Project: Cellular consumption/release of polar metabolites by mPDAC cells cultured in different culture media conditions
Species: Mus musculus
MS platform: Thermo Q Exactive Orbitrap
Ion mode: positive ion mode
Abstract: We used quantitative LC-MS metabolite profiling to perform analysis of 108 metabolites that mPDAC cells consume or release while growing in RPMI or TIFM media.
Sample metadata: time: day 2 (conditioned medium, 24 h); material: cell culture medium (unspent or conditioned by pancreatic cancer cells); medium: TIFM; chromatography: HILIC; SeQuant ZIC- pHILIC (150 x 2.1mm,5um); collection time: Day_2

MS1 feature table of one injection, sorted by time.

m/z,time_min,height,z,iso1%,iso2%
700.628,3.41,2.2e5,-,-,-
238.181,3.41,1.1e5,-,-,-
186.088,3.41,9.5e4,-,-,-
526.433,3.41,6.9e4,-,-,-
168.069,3.41,5.8e4,-,-,-
214.181,3.41,5.6e4,-,-,-
108.068,3.41,5.3e4,-,-,-
278.249,3.41,4.8e4,-,-,-
86.097,3.41,4.8e4,-,-,-
215.128,3.41,4.5e4,-,-,-
556.443,3.41,4.4e4,-,-,-
167.101,3.41,4.3e4,-,-,-
262.125,3.41,4.3e4,-,-,-
647.460,3.43,1.2e5,-,-,-
275.278,3.43,4.2e4,-,-,-
262.145,3.45,1.9e5,-,-,-
310.311,3.45,1.4e5,-,-,-
212.165,3.45,8.1e4,-,-,-
189.149,3.45,8.0e4,-,-,-
330.203,3.45,5.2e4,-,-,-
458.235,3.45,5.2e4,-,-,-
304.301,3.47,7.4e5,1,29,-
90.055,3.47,3.4e5,-,-,-
92.062,3.47,2.7e5,-,-,-
163.133,3.49,7.0e5,-,-,-
180.125,3.49,4.0e5,-,-,-
280.166,3.49,3.9e5,-,-,-
302.197,3.49,2.6e5,-,-,-
218.139,3.49,2.1e5,-,-,-
284.332,3.49,1.9e5,-,-,-
201.113,3.49,1.8e5,-,-,-
143.082,3.49,1.8e5,-,-,-
141.079,3.51,7.3e5,-,-,-
127.087,3.51,6.9e5,-,-,-
169.134,3.51,6.2e5,-,-,-
310.132,3.51,6.1e5,-,-,-
187.145,3.51,4.3e5,-,-,-
358.208,3.51,4.2e5,-,-,-
205.147,3.51,3.3e5,-,-,-
132.077,3.51,3.2e5,-,-,-
